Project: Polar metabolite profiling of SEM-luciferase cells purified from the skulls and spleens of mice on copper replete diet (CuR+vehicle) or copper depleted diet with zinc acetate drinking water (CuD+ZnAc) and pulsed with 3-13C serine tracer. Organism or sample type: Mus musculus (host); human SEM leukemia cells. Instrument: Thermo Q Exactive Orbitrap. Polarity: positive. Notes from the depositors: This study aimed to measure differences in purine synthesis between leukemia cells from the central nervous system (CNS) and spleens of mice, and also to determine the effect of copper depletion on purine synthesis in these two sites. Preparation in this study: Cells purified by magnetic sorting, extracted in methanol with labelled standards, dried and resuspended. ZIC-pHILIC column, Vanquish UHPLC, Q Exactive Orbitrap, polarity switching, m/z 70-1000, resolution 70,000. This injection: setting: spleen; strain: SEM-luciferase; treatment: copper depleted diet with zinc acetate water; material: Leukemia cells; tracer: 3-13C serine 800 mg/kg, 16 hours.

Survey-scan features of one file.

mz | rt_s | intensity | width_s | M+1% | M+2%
365.087 | 720 | 7.1e4 | 23 | - | -
422.013 | 720 | 6.8e4 | 15 | - | -
172.115 | 720 | 6.8e4 | 16 | - | -
202.143 | 720 | 6.0e4 | 13 | - | -
443.279 | 722 | 3.3e5 | 181 | - | -
234.072 | 722 | 2.4e5 | 22 | - | -
284.982 | 722 | 2.3e5 | 19 | - | -
304.012 | 722 | 2.2e5 | 15 | - | -
457.295 | 722 | 1.7e5 | 82 | - | -
827.892 | 722 | 1.5e5 | 29 | 131 | -
194.084 | 722 | 1.4e5 | 28 | - | -
343.243 | 722 | 7.6e4 | 127 | - | -
221.000 | 722 | 7.1e4 | 28 | - | -
241.150 | 722 | 6.7e4 | 35 | - | -
440.078 | 722 | 6.5e4 | 9 | - | -
254.169 | 722 | 6.1e4 | 21 | - | -
240.155 | 722 | 6.1e4 | 15 | - | -
270.998 | 723 | 2.7e5 | 13 | - | -
249.018 | 723 | 1.4e5 | 16 | - | -
322.020 | 723 | 1.4e5 | 16 | - | -
430.267 | 723 | 1.1e5 | 34 | - | -
181.990 | 723 | 1.0e5 | 28 | - | -
118.081 | 723 | 8.4e4 | 20 | - | -
258.162 | 723 | 7.8e4 | 71 | - | -
440.918 | 723 | 7.7e4 | 64 | - | -
355.011 | 723 | 6.3e4 | 11 | - | -
216.045 | 723 | 5.9e4 | 12 | - | -
204.085 | 723 | 5.3e4 | 18 | - | -
259.931 | 724 | 1.2e5 | 16 | - | -
245.228 | 724 | 1.1e5 | 20 | - | -
299.246 | 724 | 7.3e4 | 22 | - | -
319.051 | 724 | 6.9e4 | 32 | - | -
337.017 | 724 | 6.3e4 | 8 | - | -
224.089 | 724 | 6.1e4 | 35 | - | -
396.373 | 725 | 2.6e5 | 216 | - | -
266.043 | 725 | 2.0e5 | 13 | - | -
828.059 | 725 | 2.0e5 | 20 | 98 | -
119.085 | 725 | 1.8e5 | 8 | - | -
292.978 | 725 | 1.2e5 | 13 | - | -
286.970 | 725 | 1.2e5 | 14 | - | -
178.070 | 725 | 8.8e4 | 23 | - | -
283.181 | 725 | 8.8e4 | 79 | - | -
209.043 | 725 | 7.5e4 | 106 | - | -
185.076 | 725 | 7.4e4 | 21 | - | -
146.081 | 725 | 7.4e4 | 36 | - | -
368.063 | 725 | 7.4e4 | 14 | - | -
418.939 | 725 | 7.3e4 | 18 | - | -
502.213 | 725 | 6.9e4 | 7 | - | -
256.148 | 725 | 6.0e4 | 27 | - | -
272.178 | 725 | 5.9e4 | 12 | - | -
173.132 | 725 | 5.8e4 | 18 | - | -
227.099 | 725 | 5.5e4 | 12 | - | -
283.069 | 726 | 8.4e4 | 57 | - | -
210.074 | 726 | 7.6e4 | 54 | - | -
143.045 | 726 | 7.3e4 | 21 | - | -
232.038 | 726 | 7.2e4 | 16 | - | -
297.231 | 726 | 6.2e4 | 18 | - | -
710.331 | 727 | 1.9e5 | 36 | - | -
137.070 | 727 | 8.3e4 | 117 | - | -
370.313 | 727 | 8.0e4 | 81 | - | -
350.289 | 729 | 8.5e4 | 39 | - | -
564.965 | 729 | 7.0e4 | 7 | - | -
88.021 | 729 | 6.1e4 | 8 | - | -
516.086 | 730 | 5.2e4 | 11 | - | -
433.014 | 731 | 1.3e5 | 16 | - | -
429.062 | 731 | 8.9e4 | 15 | - | -
175.180 | 731 | 8.2e4 | 53 | - | -
230.135 | 731 | 6.8e4 | 66 | - | -
399.373 | 731 | 6.1e4 | 70 | - | -
225.193 | 731 | 5.8e4 | 36 | - | -
240.155 | 731 | 5.6e4 | 11 | - | -
483.962 | 732 | 5.0e5 | 13 | 11 | -
505.928 | 732 | 4.8e5 | 15 | 26 | 15
709.759 | 732 | 2.4e5 | 26 | - | -
710.188 | 732 | 2.1e5 | 39 | - | -
546.954 | 732 | 1.2e5 | 15 | - | -
400.067 | 732 | 1.1e5 | 12 | - | -
527.909 | 732 | 9.7e4 | 14 | - | -
337.315 | 732 | 7.2e4 | 19 | - | -
288.218 | 732 | 6.9e4 | 142 | - | -
266.165 | 732 | 6.6e4 | 9 | - | -
166.049 | 732 | 6.1e4 | 13 | - | -
121.028 | 732 | 6.0e4 | 18 | - | -
429.264 | 733 | 2.9e5 | 127 | - | -
710.045 | 733 | 2.5e5 | 20 | - | -
306.081 | 733 | 1.8e5 | 13 | - | -
218.984 | 733 | 1.4e5 | 14 | - | -
463.045 | 733 | 1.1e5 | 21 | - | -
408.024 | 733 | 9.6e4 | 16 | - | -
212.126 | 733 | 7.2e4 | 84 | - | -
409.037 | 733 | 6.9e4 | 11 | - | -
284.187 | 733 | 6.9e4 | 38 | - | -
173.136 | 733 | 6.4e4 | 22 | - | -
128.106 | 733 | 5.6e4 | 35 | - | -
356.152 | 733 | 5.4e4 | 7 | - | -
709.902 | 734 | 3.0e5 | 42 | - | -
464.053 | 734 | 2.1e5 | 11 | - | -
621.408 | 734 | 1.8e5 | 62 | - | -
480.069 | 734 | 1.8e5 | 19 | - | -
328.061 | 734 | 1.5e5 | 12 | - | -
